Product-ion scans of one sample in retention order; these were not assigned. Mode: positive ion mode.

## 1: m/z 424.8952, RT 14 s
96.9207; 19,
178.0661; 8,
191.0404; 16,
199.9917; 14,
218.9199; 16,
222.8661; 13,
232.8919; 9,
256.9463; 9,
337.0306; 12,
381.0246; 100

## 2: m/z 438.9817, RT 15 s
80.9484; 19,
82.9437; 6,
138.9053; 6,
191.0390; 5,
196.8705; 7,
293.9867; 5,
381.0206; 17,
396.9986; 5,
403.0079; 100,
404.0030; 5

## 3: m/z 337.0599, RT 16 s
146.0178; 2,
160.0341; 4,
203.0755; 6,
204.0215; 12,
233.0491; 2,
247.0659; 2,
275.0616; 2,
279.0556; 11,
293.0752; 2,
337.0597; 100

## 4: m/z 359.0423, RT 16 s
138.0509; 4,
199.9880; 3,
204.0227; 4,
243.0378; 3,
257.0477; 3,
269.0464; 19,
287.0617; 3,
301.0360; 11,
315.0508; 4,
359.0424; 100

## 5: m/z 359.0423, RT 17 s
146.0170; 2,
178.0074; 2,
199.9879; 3,
204.0219; 4,
255.0325; 5,
269.0478; 16,
271.0697; 2,
301.0381; 12,
315.0545; 4,
359.0411; 100

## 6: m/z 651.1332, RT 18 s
203.0538; 3,
269.0455; 4,
315.0786; 100,
316.0804; 13,
359.0416; 61,
360.0452; 8,
651.1379; 22

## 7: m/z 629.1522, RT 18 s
315.0793; 12,
337.0603; 100,
338.0624; 12,
629.1556; 8

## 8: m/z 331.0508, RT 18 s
146.0169; 4,
181.0648; 3,
198.0063; 5,
243.0637; 5,
251.0354; 3,
269.0414; 12,
287.0491; 13,
305.0665; 12,
306.0665; 4,
331.0539; 100

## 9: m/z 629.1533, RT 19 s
315.0788; 12,
337.0614; 100,
338.0640; 11,
339.0634; 3,
629.1581; 5

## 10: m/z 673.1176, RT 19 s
315.0768; 71,
316.0824; 10,
337.0624; 52,
338.0625; 7,
359.0400; 8,
381.0239; 34,
382.0310; 5,
418.9770; 4,
454.9594; 4,
673.1181; 100

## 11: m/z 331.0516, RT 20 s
196.0283; 3,
203.0558; 4,
225.0546; 7,
243.0634; 9,
269.0445; 10,
287.0178; 3,
287.0541; 17,
305.0284; 3,
305.0645; 10,
331.0506; 100

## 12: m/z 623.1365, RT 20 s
269.0425; 13,
287.0540; 12,
331.0495; 100,
332.0503; 21,
349.0530; 17,
475.9923; 13,
477.9844; 14,
540.0029; 40,
558.0093; 14,
623.1407; 34

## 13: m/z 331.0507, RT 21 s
207.0393; 6,
211.0415; 3,
225.0560; 5,
243.0589; 4,
244.0590; 3,
261.0777; 4,
269.0447; 4,
287.0533; 10,
305.0661; 15,
331.0522; 100

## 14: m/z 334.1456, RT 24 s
134.0154; 36,
182.0368; 36,
203.0519; 100,
204.0645; 76,
214.0491; 33,
228.9728; 36,
254.1116; 31,
312.9752; 33,
319.1562; 40,
332.1427; 34

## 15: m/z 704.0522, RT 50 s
300.9355; 4,
442.3943; 11,
511.8861; 4,
564.7679; 4,
570.8364; 5,
574.3814; 4,
576.8936; 6,
643.5659; 5,
644.0095; 100,
645.0057; 19

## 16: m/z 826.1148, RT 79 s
188.0696; 23,
205.0955; 18,
206.0984; 7,
329.9535; 6,
393.9771; 6,
622.0330; 100,
623.0361; 11,
644.0219; 11,
682.8531; 7,
784.9342; 7

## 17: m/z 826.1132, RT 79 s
188.0721; 16,
205.0943; 20,
206.1015; 7,
249.0558; 10,
250.0647; 5,
291.9398; 5,
622.0318; 100,
623.0255; 7,
624.0337; 7,
644.0076; 7

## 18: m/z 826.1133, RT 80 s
188.0681; 30,
205.0943; 40,
249.0620; 7,
478.9953; 6,
540.0162; 6,
622.0355; 100,
623.0441; 21,
638.9913; 6,
684.9929; 6,
771.8673; 5

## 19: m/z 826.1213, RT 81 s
188.0457; 4,
188.0707; 18,
205.0941; 16,
227.9864; 4,
482.7228; 5,
622.0316; 100,
622.6631; 5,
623.0303; 22,
645.0148; 4,
801.1147; 4

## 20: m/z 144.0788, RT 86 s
83.0225; 12,
144.0802; 100

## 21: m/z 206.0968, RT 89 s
118.0647; 4,
132.0821; 3,
144.0799; 5,
146.0598; 27,
159.0915; 6,
188.0704; 100,
189.0728; 11

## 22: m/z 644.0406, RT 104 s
175.0381; 93,
322.9908; 83,
382.7760; 49,
434.4233; 73,
552.9351; 100,
570.0710; 66,
585.2302; 59,
607.0712; 68

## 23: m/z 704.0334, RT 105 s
86.0939; 5,
175.0353; 16,
420.9548; 5,
554.1000; 5,
579.1831; 6,
586.2430; 7,
622.0283; 8,
643.4990; 9,
644.0131; 100,
645.0269; 15

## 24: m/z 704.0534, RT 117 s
80.9505; 7,
272.9361; 7,
435.9603; 7,
546.7770; 6,
554.3989; 7,
571.5505; 10,
616.8280; 7,
644.0047; 100,
645.0113; 21,
646.0115; 16

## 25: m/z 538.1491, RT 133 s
136.0734; 13,
151.0990; 8,
156.0725; 8,
168.1056; 24,
198.0572; 100,
258.9994; 8,
310.0966; 8,
372.8664; 9,
465.3258; 9,
520.0731; 8

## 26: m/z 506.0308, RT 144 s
102.0534; 18,
159.0875; 26,
216.1315; 17,
354.2007; 13,
382.9529; 14,
459.2521; 25,
472.7648; 21,
488.3198; 30,
502.2674; 16,
506.0254; 100

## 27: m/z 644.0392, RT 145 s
160.9139; 81,
211.0926; 100,
395.8717; 84,
451.8332; 95,
454.9467; 70,
466.8177; 81,
468.9157; 84,
494.8926; 95,
521.8768; 73,
544.9718; 84

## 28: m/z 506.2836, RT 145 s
129.1036; 23,
132.9848; 14,
159.0904; 23,
272.1830; 21,
353.2297; 18,
467.0083; 21,
488.3333; 20,
489.3158; 14,
496.9199; 16,
506.2824; 100

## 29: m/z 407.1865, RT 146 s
130.0678; 68,
140.0735; 74,
175.1175; 90,
216.1028; 94,
259.0150; 64,
288.2030; 90,
337.6867; 100,
344.7108; 66,
349.1836; 80,
399.8990; 68

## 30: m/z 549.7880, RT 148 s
110.0716; 19,
159.0901; 12,
175.1196; 7,
246.1125; 6,
251.1286; 6,
316.1328; 6,
324.1370; 6,
345.0016; 9,
491.2675; 6,
549.7902; 100

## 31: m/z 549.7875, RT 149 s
165.0764; 6,
169.0773; 7,
175.1289; 5,
296.1632; 6,
324.1390; 14,
386.6746; 5,
446.9174; 6,
462.7216; 5,
520.2681; 5,
549.7869; 100

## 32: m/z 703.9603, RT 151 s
145.0599; 10,
186.0744; 15,
204.0861; 22,
274.0890; 20,
292.1018; 24,
364.9490; 11,
410.1158; 11,
573.0184; 10,
644.0077; 100,
645.0173; 24

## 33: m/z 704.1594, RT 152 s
158.9627; 8,
204.0856; 18,
274.0952; 17,
279.0782; 9,
292.1029; 16,
298.1940; 12,
567.9676; 8,
622.3513; 11,
644.0140; 100,
645.0076; 16

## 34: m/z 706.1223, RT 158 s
169.1295; 17,
228.1382; 13,
352.8178; 14,
488.7983; 10,
644.0112; 100,
645.0092; 21,
695.3807; 11,
703.8810; 14,
704.3960; 40,
706.1176; 11

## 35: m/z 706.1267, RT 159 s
167.0798; 7,
201.1222; 10,
520.2902; 8,
595.3105; 9,
620.3360; 7,
644.0109; 100,
645.0208; 16,
685.8911; 8,
703.8918; 9,
704.3953; 9

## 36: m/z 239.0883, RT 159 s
143.0191; 6,
149.0599; 10,
185.0721; 12,
192.1016; 9,
198.0307; 14,
239.0898; 100

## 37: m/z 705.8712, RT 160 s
204.0889; 10,
420.2346; 10,
568.8058; 9,
588.9396; 8,
629.5275; 8,
644.0157; 100,
645.0138; 16,
667.1784; 8,
677.3951; 9,
703.8834; 12

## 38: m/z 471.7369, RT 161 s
86.0956; 62,
87.1027; 15,
132.1028; 100,
133.1057; 17,
211.0890; 15,
296.1441; 14,
316.9021; 17,
324.1424; 26,
348.9137; 14,
370.1493; 13

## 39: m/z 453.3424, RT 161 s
209.1634; 18,
221.1563; 5,
270.9443; 5,
298.9302; 5,
326.2686; 5,
327.2747; 7,
361.6867; 5,
435.3271; 12,
436.3520; 6,
453.3485; 100

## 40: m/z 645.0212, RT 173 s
172.9986; 100,
278.1649; 97,
304.9454; 86,
351.9720; 68,
384.8947; 73,
413.2880; 70,
466.3196; 95,
489.1025; 89,
599.2581; 86,
641.3749; 81

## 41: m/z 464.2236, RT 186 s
219.0999; 23,
253.1907; 36,
271.1082; 35,
277.7539; 24,
288.1605; 62,
290.9117; 30,
297.1216; 100,
298.1298; 27,
376.1574; 22,
408.8772; 24

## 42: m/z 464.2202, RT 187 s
213.1647; 12,
253.1924; 18,
269.1335; 13,
271.2254; 8,
297.1249; 30,
298.1266; 11,
404.9123; 9,
447.1869; 10,
462.2697; 10,
464.2187; 100

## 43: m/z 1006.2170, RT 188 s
217.1094; 10,
587.2207; 10,
644.0140; 100,
645.0156; 15,
748.0510; 11,
819.8024; 11,
837.8788; 11,
840.8401; 10,
841.5795; 10,
1003.7150; 17

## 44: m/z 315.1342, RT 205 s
85.0298; 18,
174.0873; 11,
227.1257; 12,
243.1083; 17,
255.1176; 9,
285.1369; 9,
287.1395; 19,
298.1266; 9,
303.7395; 10,
315.1345; 100

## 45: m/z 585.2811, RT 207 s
243.1436; 17,
282.1111; 15,
285.1242; 29,
286.1193; 52,
287.1298; 29,
288.1388; 16,
299.1374; 100,
300.1393; 23,
568.2390; 44,
569.2518; 23

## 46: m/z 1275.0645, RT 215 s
656.3381; 75,
1218.7595; 82,
1235.9176; 76,
1236.8656; 83,
1255.7626; 73,
1257.7241; 81,
1258.1858; 74,
1270.2639; 94,
1271.6014; 73,
1275.0538; 100

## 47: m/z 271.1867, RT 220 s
136.1169; 7,
178.9923; 8,
186.9198; 4,
195.1342; 10,
197.0727; 9,
212.2363; 4,
253.1256; 5,
271.1852; 100

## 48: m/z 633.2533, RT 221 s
299.1364; 73,
301.1238; 14,
315.1286; 13,
327.1292; 19,
328.1350; 9,
411.1521; 9,
429.1603; 14,
485.1376; 9,
528.2432; 8,
633.2557; 100

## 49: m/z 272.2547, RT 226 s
100.0757; 6,
136.9879; 5,
157.0559; 5,
218.8855; 6,
242.9737; 4,
254.2466; 100,
255.2469; 11,
256.0414; 7,
272.2574; 55

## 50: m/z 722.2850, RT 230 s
271.1422; 11,
287.1398; 14,
299.1364; 97,
300.1370; 25,
406.1415; 13,
418.1397; 100,
419.1451; 9,
420.1374; 13,
704.2786; 16,
706.2940; 10

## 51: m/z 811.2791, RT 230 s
159.0909; 12,
286.1293; 40,
299.1364; 81,
300.1465; 32,
507.1213; 32,
525.1519; 13,
584.2095; 11,
584.2654; 100,
585.2678; 30,
809.4061; 19

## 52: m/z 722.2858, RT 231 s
282.1770; 13,
287.1424; 22,
299.1384; 100,
300.1470; 26,
301.1461; 22,
406.1449; 16,
418.1395; 83,
421.1456; 18,
632.9465; 13,
704.2796; 46

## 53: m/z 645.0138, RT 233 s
99.9879; 42,
162.9156; 57,
175.0339; 61,
267.1702; 62,
412.7257; 46,
460.7393; 58,
473.0295; 43,
545.3099; 54,
546.0368; 45,
645.0117; 100

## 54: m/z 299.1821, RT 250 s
127.1108; 6,
212.1436; 8,
238.9202; 7,
255.2173; 9,
271.1440; 5,
272.1453; 13,
274.8989; 6,
299.1832; 100

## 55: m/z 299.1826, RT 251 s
119.0845; 6,
121.1025; 9,
152.0613; 5,
216.0094; 5,
232.8742; 7,
253.1727; 5,
272.8989; 7,
279.0866; 6,
282.2798; 6,
299.1846; 100

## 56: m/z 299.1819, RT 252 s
97.0987; 38,
161.1369; 50,
204.9449; 34,
279.2356; 100

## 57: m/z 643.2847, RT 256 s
154.9438; 17,
161.0966; 25,
213.1335; 24,
283.0164; 25,
318.0987; 17,
343.1462; 18,
385.2726; 31,
463.2197; 21,
598.7645; 20,
643.2767; 100

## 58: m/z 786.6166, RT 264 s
125.0010; 5,
184.0725; 100,
185.0812; 6,
264.8589; 5,
264.9240; 5,
489.8514; 7,
590.6207; 5,
678.9854; 5,
723.0256; 5,
724.4919; 5

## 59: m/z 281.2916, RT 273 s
83.0885; 9,
121.1024; 10,
195.0653; 8,
215.9234; 11,
220.9372; 10,
242.8862; 9,
245.2182; 5,
281.2915; 100

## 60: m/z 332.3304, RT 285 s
107.9698; 12,
147.1151; 10,
213.0088; 9,
223.1188; 9,
226.2449; 9,
245.2281; 9,
267.1174; 9,
291.1887; 9,
307.1900; 12,
332.3346; 100

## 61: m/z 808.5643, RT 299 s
125.0040; 7,
146.9809; 20,
184.0724; 100,
370.1024; 8,
625.5135; 24,
626.5314; 11,
627.6883; 7,
673.4059; 6,
714.2966; 8,
806.5707; 15

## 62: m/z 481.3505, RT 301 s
180.8881; 29,
291.2350; 51,
293.1814; 35,
309.2401; 27,
339.2483; 100,
340.2738; 32,
465.3653; 73,
467.3012; 28,
479.3399; 53,
479.3719; 85

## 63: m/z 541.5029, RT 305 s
156.0781; 8,
225.0213; 9,
253.1051; 7,
335.2943; 9,
353.1426; 9,
425.2866; 8,
485.3321; 8,
518.6074; 8,
536.6084; 8,
541.5029; 100

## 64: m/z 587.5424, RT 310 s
185.0094; 9,
197.1530; 6,
301.1121; 7,
310.1436; 8,
335.1495; 8,
381.0814; 9,
521.4684; 6,
571.4305; 10,
585.8856; 6,
587.5473; 100

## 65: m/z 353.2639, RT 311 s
95.0164; 9,
95.0845; 10,
109.0985; 10,
131.0823; 18,
193.1946; 9,
296.2829; 13,
313.2938; 27,
331.3015; 98,
332.3073; 26,
353.2661; 100

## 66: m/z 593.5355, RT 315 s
123.1157; 9,
193.1132; 8,
323.2332; 9,
427.4048; 9,
575.5147; 20,
576.5167; 12,
577.5198; 8,
590.4348; 9,
591.3428; 8,
593.5360; 100

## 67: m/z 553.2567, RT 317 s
126.0950; 12,
149.1249; 8,
196.0352; 9,
309.2020; 8,
454.3482; 9,
507.3036; 8,
550.6328; 66,
551.3686; 10,
551.6354; 45,
553.2573; 100

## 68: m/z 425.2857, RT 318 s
85.1006; 6,
162.1379; 6,
179.1548; 5,
184.0787; 10,
233.2329; 6,
361.3179; 6,
365.2484; 4,
411.3217; 6,
423.1865; 5,
425.2841; 100

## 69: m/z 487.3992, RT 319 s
111.1156; 92,
113.1008; 98,
137.1000; 79,
155.1384; 79,
184.0702; 83,
209.1124; 81,
281.2464; 96,
289.2353; 92,
322.2387; 100,
485.3190; 98

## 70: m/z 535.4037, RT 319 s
145.1021; 11,
279.2286; 12,
284.1830; 21,
339.2499; 100,
419.3500; 12,
497.2837; 11,
516.2294; 11,
521.4171; 16,
533.3763; 58,
535.3969; 87

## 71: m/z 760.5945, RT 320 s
184.0725; 100,
760.5886; 33

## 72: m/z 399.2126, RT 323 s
83.0828; 10,
190.9984; 10,
203.1748; 11,
245.2259; 12,
334.2504; 9,
347.9886; 12,
353.3405; 10,
367.2677; 9,
393.8203; 10,
399.2130; 100

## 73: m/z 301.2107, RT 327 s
86.1023; 7,
91.0617; 6,
220.2091; 7,
258.2463; 27,
258.2788; 7,
276.2698; 8,
283.2799; 7,
299.0991; 6,
299.3555; 15,
301.2115; 100

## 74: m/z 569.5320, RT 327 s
122.0711; 8,
157.0852; 11,
282.2837; 11,
282.3068; 10,
311.2901; 10,
312.7596; 8,
375.3679; 11,
531.4499; 12,
567.4083; 15,
569.5309; 100

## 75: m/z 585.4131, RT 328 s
132.9667; 15,
257.0733; 16,
296.1666; 16,
299.1466; 19,
361.2315; 100,
362.2411; 32,
381.2932; 17,
567.4875; 20,
582.5764; 16,
585.4108; 87

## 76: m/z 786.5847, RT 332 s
184.0723; 100,
185.0753; 5

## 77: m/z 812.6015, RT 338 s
146.9808; 4,
184.0719; 100,
185.0718; 4,
625.5248; 7,
749.4993; 5,
751.5035; 4,
808.5861; 21,
809.5822; 23,
809.6525; 7,
810.5951; 14

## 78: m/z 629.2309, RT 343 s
223.0657; 55,
282.0503; 32,
299.0639; 35,
331.0940; 38,
355.0724; 96,
356.0677; 34,
357.0656; 27,
371.0996; 100,
372.1066; 42,
429.0878; 33

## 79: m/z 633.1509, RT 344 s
224.0646; 7,
225.0596; 9,
337.1664; 4,
356.0690; 7,
357.0650; 7,
371.1036; 9,
374.1108; 6,
629.2424; 4,
631.4592; 5,
633.1509; 100

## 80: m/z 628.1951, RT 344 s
223.0602; 39,
282.0487; 17,
331.1039; 17,
355.0695; 54,
356.0702; 34,
359.0301; 17,
371.0994; 100,
372.0999; 54,
373.0893; 21,
445.1239; 19

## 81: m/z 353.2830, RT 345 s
97.1048; 5,
125.0212; 6,
197.0769; 5,
201.9370; 5,
331.3009; 10,
335.2164; 6,
337.3013; 5,
351.1451; 8,
351.3524; 6,
353.2789; 100

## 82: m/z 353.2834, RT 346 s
95.0142; 6,
99.0635; 7,
111.0615; 6,
155.9964; 5,
180.0717; 6,
225.1915; 5,
263.1351; 7,
293.1791; 8,
331.3053; 18,
353.2782; 100

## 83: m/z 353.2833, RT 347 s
99.1228; 8,
147.0856; 6,
218.8721; 6,
239.0660; 8,
244.2162; 5,
277.2854; 5,
319.2169; 7,
325.1123; 6,
331.2994; 9,
353.2788; 100

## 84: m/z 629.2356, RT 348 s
331.1028; 100,
332.1007; 8,
343.1031; 22,
344.1050; 8,
355.0706; 6,
371.1017; 8,
561.2998; 6,
627.3833; 8,
627.4448; 6,
629.2422; 52

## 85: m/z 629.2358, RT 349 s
135.1210; 12,
203.0776; 10,
275.0981; 11,
329.1077; 10,
331.1021; 100,
332.1016; 20,
343.0978; 29,
355.0863; 10,
627.4253; 11,
629.2269; 51

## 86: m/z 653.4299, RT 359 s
89.0605; 9,
251.1182; 11,
280.1191; 9,
371.1711; 13,
373.1897; 21,
375.1834; 16,
389.1920; 12,
391.1967; 100,
392.1966; 24,
393.2082; 20

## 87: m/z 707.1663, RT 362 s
80.9489; 14,
140.0700; 7,
282.0457; 7,
323.1404; 5,
359.0139; 5,
361.0459; 5,
371.0922; 7,
703.5436; 5,
705.5048; 5,
707.1634; 100

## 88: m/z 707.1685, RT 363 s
80.9500; 3,
184.0759; 5,
223.0682; 2,
355.0731; 3,
356.0730; 2,
371.0965; 3,
374.0993; 4,
431.0860; 2,
447.1300; 2,
707.1695; 100

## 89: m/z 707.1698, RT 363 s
80.9473; 4,
225.0441; 4,
225.0538; 4,
297.0822; 4,
355.0650; 4,
361.0283; 5,
371.1062; 5,
373.0938; 6,
374.0847; 4,
707.1697; 100

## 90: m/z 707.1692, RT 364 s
80.9503; 6,
184.0770; 4,
355.0652; 5,
371.0982; 5,
373.1012; 4,
431.0973; 4,
549.3137; 4,
648.5659; 4,
705.5383; 4,
707.1715; 100

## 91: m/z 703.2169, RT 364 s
80.9479; 51,
223.0690; 45,
281.0540; 36,
297.0869; 37,
355.0701; 76,
356.0718; 36,
371.0991; 100,
445.1260; 49,
533.4225; 40,
701.5321; 47

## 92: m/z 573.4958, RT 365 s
175.0860; 9,
299.2973; 14,
313.2813; 10,
390.0770; 12,
456.3725; 12,
475.4457; 9,
491.8000; 10,
493.2504; 9,
518.4574; 10,
573.5012; 100

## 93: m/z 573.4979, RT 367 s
80.9494; 14,
152.0885; 6,
185.1377; 9,
260.8158; 7,
423.3226; 7,
437.1898; 8,
457.3696; 7,
492.4638; 7,
571.3885; 13,
573.4983; 100

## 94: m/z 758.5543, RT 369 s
155.0110; 6,
184.0723; 100,
185.0794; 9,
302.7668; 4,
409.3503; 5,
450.9835; 5,
559.5159; 6,
560.5153; 6,
617.5992; 4,
758.5612; 15

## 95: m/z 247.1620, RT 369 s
90.9784; 9,
116.8709; 9,
124.0642; 13,
124.0874; 100,
125.0895; 8,
148.0877; 15,
163.9658; 8,
165.1141; 14,
207.1234; 11,
247.1597; 16

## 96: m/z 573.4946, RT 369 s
80.9471; 10,
119.9583; 8,
142.0937; 8,
210.1994; 7,
309.3136; 8,
317.2723; 7,
410.7534; 9,
550.3871; 7,
570.4611; 8,
573.4969; 100

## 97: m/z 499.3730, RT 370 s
123.1125; 10,
132.9844; 9,
216.9239; 9,
286.7900; 9,
333.1550; 9,
367.1873; 8,
455.3268; 9,
462.4221; 9,
462.4569; 8,
499.3702; 100

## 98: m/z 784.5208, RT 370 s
184.0726; 100,
219.1724; 4,
782.5847; 5

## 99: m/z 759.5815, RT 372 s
175.1288; 4,
184.0723; 100,
185.0762; 6,
234.1317; 4,
265.0930; 4,
438.7835; 4,
647.5565; 7,
723.4313; 4,
756.6014; 5,
759.5707; 10

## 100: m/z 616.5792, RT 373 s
175.0978; 44,
210.0108; 51,
245.9418; 42,
255.0059; 45,
271.8800; 38,
413.9670; 100,
540.0144; 50,
559.5249; 54,
599.4730; 37,
614.4635; 66

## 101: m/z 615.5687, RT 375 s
113.0667; 10,
141.1234; 11,
225.0620; 13,
252.9346; 10,
390.7761; 10,
448.3852; 11,
573.6058; 11,
612.9304; 17,
613.4700; 13,
615.5745; 100

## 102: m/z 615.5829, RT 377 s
151.1457; 12,
177.9311; 12,
216.0600; 11,
281.8368; 12,
407.8736; 12,
447.3762; 16,
535.6922; 11,
611.9291; 13,
613.5500; 13,
615.5869; 100

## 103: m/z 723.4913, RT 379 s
551.3368; 6,
607.3885; 6,
608.3833; 5,
663.4513; 20,
664.4559; 7,
685.3564; 3,
685.4349; 100,
686.4422; 34,
687.4427; 6

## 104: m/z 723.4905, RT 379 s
439.2075; 4,
495.2657; 5,
551.3322; 4,
607.3928; 11,
663.4572; 12,
664.4591; 6,
685.4365; 100,
686.4328; 25,
687.4427; 6

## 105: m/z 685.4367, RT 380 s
585.2881; 1,
685.4360; 100

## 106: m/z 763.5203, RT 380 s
98.0687; 5,
101.0713; 100,
102.0751; 10,
184.0711; 35,
185.0788; 5,
479.1066; 5,
648.5577; 5,
663.4732; 6,
760.5869; 9,
761.5941; 15

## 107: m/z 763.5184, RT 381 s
101.0715; 100,
184.0738; 63,
185.0744; 10,
373.2282; 6,
647.5347; 8,
666.3212; 6,
759.5704; 7,
760.5926; 41,
761.5966; 29,
763.5283; 6

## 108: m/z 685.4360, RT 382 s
665.4573; 1,
685.4359; 100

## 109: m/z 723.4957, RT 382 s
496.2695; 3,
551.3322; 5,
552.3266; 5,
607.3936; 4,
663.4500; 12,
664.4550; 7,
685.4373; 100,
686.4368; 29,
687.4366; 5

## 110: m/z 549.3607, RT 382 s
80.9475; 48,
167.1099; 50,
175.1458; 56,
187.9903; 55,
256.9962; 52,
371.8299; 50,
384.9766; 50,
513.3922; 100,
522.9750; 52,
547.4211; 80

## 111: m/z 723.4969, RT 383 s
439.2000; 4,
551.3306; 3,
552.3266; 5,
607.3846; 5,
663.4522; 18,
664.4432; 7,
685.4359; 100,
686.4412; 33,
687.4362; 4

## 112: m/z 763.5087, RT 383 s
101.0705; 75,
102.0676; 8,
184.0723; 100,
185.0811; 9,
316.9893; 8,
364.9966; 11,
647.5517; 33,
760.5935; 40,
761.5425; 19,
761.5832; 22

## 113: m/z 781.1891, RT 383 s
116.1092; 11,
184.0720; 100,
185.0789; 7,
267.0006; 8,
297.0794; 7,
371.1006; 9,
372.0976; 7,
598.4802; 9,
778.5757; 12,
781.1868; 100

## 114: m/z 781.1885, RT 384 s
184.0728; 38,
297.0881; 4,
298.0793; 4,
356.0709; 6,
357.0723; 8,
371.1004; 7,
372.0994; 5,
430.0868; 5,
663.4532; 5,
781.1860; 100

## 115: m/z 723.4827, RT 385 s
495.2603; 7,
551.3286; 9,
607.3938; 6,
663.4554; 16,
664.4634; 6,
685.4352; 100,
686.4404; 28,
687.4428; 8

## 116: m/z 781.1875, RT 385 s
184.0713; 39,
341.0193; 5,
355.0690; 12,
356.0734; 4,
371.1017; 8,
372.1024; 7,
429.0874; 8,
446.1230; 6,
597.4861; 5,
781.1897; 100

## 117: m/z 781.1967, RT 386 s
184.0721; 88,
185.0763; 9,
299.0713; 6,
356.0641; 7,
360.0291; 6,
371.1017; 12,
374.0936; 8,
445.1206; 10,
504.1185; 8,
781.1863; 100

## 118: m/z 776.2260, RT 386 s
115.0899; 22,
184.0721; 71,
281.0544; 30,
355.0720; 100,
356.0760; 65,
360.0253; 36,
371.1030; 92,
429.0911; 39,
445.1185; 33,
722.4980; 25

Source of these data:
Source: Homo sapiens
Acquired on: maXis
Data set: DrugMetabolism
